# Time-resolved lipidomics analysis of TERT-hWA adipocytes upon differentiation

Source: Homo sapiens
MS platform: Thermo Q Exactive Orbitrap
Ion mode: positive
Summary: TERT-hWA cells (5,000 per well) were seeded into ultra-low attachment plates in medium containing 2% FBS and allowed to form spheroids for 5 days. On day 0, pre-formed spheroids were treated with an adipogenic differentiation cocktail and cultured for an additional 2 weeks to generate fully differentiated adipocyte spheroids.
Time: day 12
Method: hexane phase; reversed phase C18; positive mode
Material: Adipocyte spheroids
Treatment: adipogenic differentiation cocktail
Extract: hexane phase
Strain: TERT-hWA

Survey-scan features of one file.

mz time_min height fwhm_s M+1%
860.8076 22.44 1.2e5 16 -
548.8291 22.44 1.1e5 317 -
665.4615 22.44 1.0e5 712 -
772.2740 22.44 8.5e4 92 -
944.8644 22.48 2.1e5 21 68
888.8395 22.48 1.5e5 16 66
682.8072 22.48 1.1e5 315 -
559.5180 22.48 1.0e5 114 -
750.7948 22.48 8.8e4 296 -
422.2903 22.48 6.0e4 38 -
490.8701 22.53 1.5e5 312 -
605.5510 22.53 6.2e4 19 -
305.1723 22.53 5.6e4 22 -
962.9109 22.57 2.0e5 19 61
948.8961 22.57 1.1e5 11 -
383.3312 22.57 6.3e4 35 -
878.7295 22.62 1.4e5 19 -
878.7466 22.62 1.1e5 13 -
828.8117 22.62 8.6e4 254 -
951.7620 22.62 7.6e4 11 -
709.8265 22.62 7.4e4 291 -
325.2211 22.62 7.2e4 122 -
834.7930 22.62 6.6e4 11 -
481.2851 22.62 5.7e4 68 -
359.2053 22.62 5.5e4 82 -
393.2985 22.66 1.4e5 299 -
626.8453 22.66 8.5e4 307 -
892.8335 22.70 2.9e5 41 64
862.8238 22.70 2.2e5 19 64
923.8063 22.70 9.8e4 24 79
358.2509 22.70 6.0e4 71 -
326.2691 22.70 5.9e4 47 -
446.8886 22.70 5.7e4 130 -
464.3744 22.75 2.0e5 659 36
867.7790 22.75 1.2e5 19 60
372.0665 22.75 7.4e4 242 -
422.8824 22.80 2.2e5 317 -
422.3269 22.80 1.0e5 603 -
414.1839 22.80 5.6e4 187 -
374.0635 22.84 8.8e4 219 -
499.9058 22.84 6.0e4 66 -
368.4255 22.84 5.5e4 19 -
936.8958 22.89 1.1e5 14 -
984.8970 22.93 3.2e5 27 73
576.5362 22.93 1.9e5 274 -
979.8107 22.93 1.8e5 19 63
989.8525 22.93 1.2e5 25 62
351.0998 22.93 1.2e5 250 -
872.7722 22.93 6.4e4 16 -
274.2016 22.93 5.2e4 14 -
406.2806 22.93 4.8e4 22 -
836.8084 22.98 3.1e5 19 64
457.2781 22.98 1.5e5 664 -
866.8179 22.98 1.4e5 27 73
841.7633 22.98 1.3e5 16 -
292.2849 22.98 1.3e5 728 -
327.1420 22.98 5.8e4 14 -
898.7365 23.03 1.1e5 71 -
378.9010 23.03 6.9e4 216 -
362.7596 23.03 5.1e4 16 -
961.8955 23.07 1.5e5 30 -
897.7886 23.07 5.6e4 14 -
385.2923 23.07 5.1e4 19 -
371.8851 23.07 5.1e4 19 -
953.7948 23.12 2.5e5 22 59
272.2588 23.12 6.7e4 616 -
262.1654 23.12 5.5e4 55 -
429.3198 23.12 5.3e4 16 -
322.1866 23.16 6.5e4 306 -
810.7930 23.25 1.0e5 14 -
1102.9985 23.25 5.3e4 16 -
333.2036 23.25 4.9e4 22 -
389.2548 23.30 6.0e4 33 -
368.2920 23.30 5.6e4 38 -
752.7920 23.30 5.3e4 74 -
383.3317 23.30 5.2e4 30 -
896.8021 23.30 4.9e4 14 -
916.8718 23.34 1.6e5 14 56
973.9005 23.34 6.9e4 11 -
328.2487 23.34 6.1e4 65 -
488.9566 23.34 5.3e4 27 -
276.2176 23.34 4.9e4 33 -
666.6888 23.34 4.7e4 27 -
368.2651 23.39 4.8e4 30 -
338.3422 23.43 5.5e4 33 -
311.2209 23.43 5.0e4 122 -
255.1208 23.43 4.9e4 22 -
429.2619 23.43 4.7e4 16 -
288.1809 23.48 5.1e4 27 -
319.2848 23.48 5.0e4 22 -
268.1994 23.48 4.8e4 16 -
519.3613 23.48 4.7e4 27 -
686.4405 23.48 4.4e4 68 -
946.8814 23.53 1.5e5 27 54
927.7799 23.57 1.2e5 19 62
536.8038 23.57 6.9e4 316 -
362.7596 23.57 6.0e4 35 -
349.2369 23.57 4.7e4 27 -
272.2226 23.62 5.6e4 25 -
304.1758 23.62 4.5e4 22 -
890.8557 23.66 6.9e4 19 -
305.1725 23.66 6.1e4 186 -
291.1939 23.66 5.3e4 172 -
295.1521 23.66 5.3e4 38 -
777.8139 23.66 4.9e4 16 -
563.8225 23.71 5.4e4 239 -
615.4884 23.71 5.1e4 55 -
1007.8420 23.76 9.2e4 11 -
1012.9284 23.76 9.2e4 22 72
991.8684 23.80 3.3e5 19 76
283.1757 23.80 4.5e4 94 -
885.7905 23.85 1.7e5 19 61
317.1154 23.85 1.4e5 245 -
577.5397 23.85 7.5e4 248 -
838.8405 23.85 6.0e4 140 -
439.8726 23.89 5.9e4 212 -
420.9688 23.89 5.9e4 253 -
286.2018 23.89 5.7e4 46 -
429.2619 23.89 5.3e4 25 -
708.5128 23.89 4.5e4 27 -
284.2225 23.89 4.4e4 19 -
257.1751 23.94 4.7e4 25 -
320.2437 23.94 4.5e4 24 -
981.8257 23.98 1.7e5 19 63
920.8654 23.98 6.0e4 35 -
751.5629 23.98 5.6e4 13 -
379.2530 23.98 5.0e4 22 -
321.2059 24.03 5.4e4 65 -
336.5683 24.07 5.6e4 35 -
383.3316 24.07 5.0e4 27 -
317.1942 24.07 4.9e4 24 -
377.2690 24.07 4.7e4 43 -
288.2539 24.07 4.2e4 19 -
519.3609 24.07 4.1e4 22 -
352.2344 24.12 4.5e4 22 -
434.7810 24.16 4.9e4 33 -
944.9023 24.21 1.2e5 16 58
736.5447 24.21 5.8e4 30 -
384.3476 24.21 5.5e4 95 -
368.2649 24.21 5.2e4 100 -
319.2846 24.21 4.9e4 54 -
255.1208 24.25 4.9e4 62 -
368.4256 24.25 4.9e4 43 -
680.8676 24.25 4.3e4 16 -
272.2225 24.30 5.0e4 40 -
464.2929 24.34 4.6e4 75 -
939.8369 24.39 3.6e5 19 68
918.8865 24.39 7.7e4 19 -
955.8091 24.39 7.2e4 19 -
974.9129 24.39 6.1e4 24 -
538.8007 24.39 5.9e4 252 -
310.9134 24.39 4.2e4 16 -
504.8492 24.48 5.6e4 38 -
795.7281 24.48 4.7e4 16 -
752.7922 24.57 5.5e4 56 -
362.7595 24.57 5.0e4 35 -
493.4452 24.57 4.2e4 24 -
1014.9443 24.61 1.8e5 19 73
1019.8998 24.61 6.8e4 11 -
374.3270 24.61 4.1e4 22 -
777.8134 24.66 4.7e4 64 -
359.2053 24.66 4.5e4 46 -
284.2224 24.70 5.0e4 32 -
328.2485 24.70 4.7e4 16 -
277.1783 24.75 5.3e4 155 -
385.2924 24.75 5.2e4 51 -
896.8002 24.75 5.1e4 65 -
908.8655 24.79 1.6e5 35 65
583.3786 24.79 5.7e4 81 -
948.8964 24.79 5.1e4 11 -
258.1705 24.79 5.0e4 59 -
285.9650 24.79 4.8e4 57 -
335.2563 24.84 5.1e4 54 -
686.4400 24.84 5.0e4 19 -
499.9057 24.88 5.5e4 113 -
719.8553 24.88 5.2e4 83 -
553.1984 24.88 4.2e4 19 -
287.1473 24.88 4.2e4 19 -
308.9407 24.88 4.1e4 27 -
993.8838 24.93 1.7e5 27 70
271.0332 24.93 9.3e4 247 -
363.9302 24.93 8.0e4 357 -
278.2694 24.93 5.3e4 51 -
556.9445 24.93 4.1e4 22 -
335.1750 24.97 5.5e4 72 -
488.9565 24.97 5.2e4 161 -
334.1865 24.97 5.2e4 46 -
288.2537 24.97 5.1e4 38 -
336.2021 24.97 4.5e4 19 -
291.1570 24.97 4.3e4 21 -
481.2850 25.02 5.6e4 182 -
377.2688 25.02 4.5e4 32 -
385.2356 25.02 4.4e4 48 -
567.5744 25.02 3.9e4 37 -
429.3197 25.10 5.4e4 72 -
430.2443 25.15 6.9e4 250 -
544.4584 25.15 4.3e4 40 -
256.0796 25.19 4.3e4 24 -
288.2173 25.19 4.1e4 19 -
967.8682 25.24 2.1e5 19 64
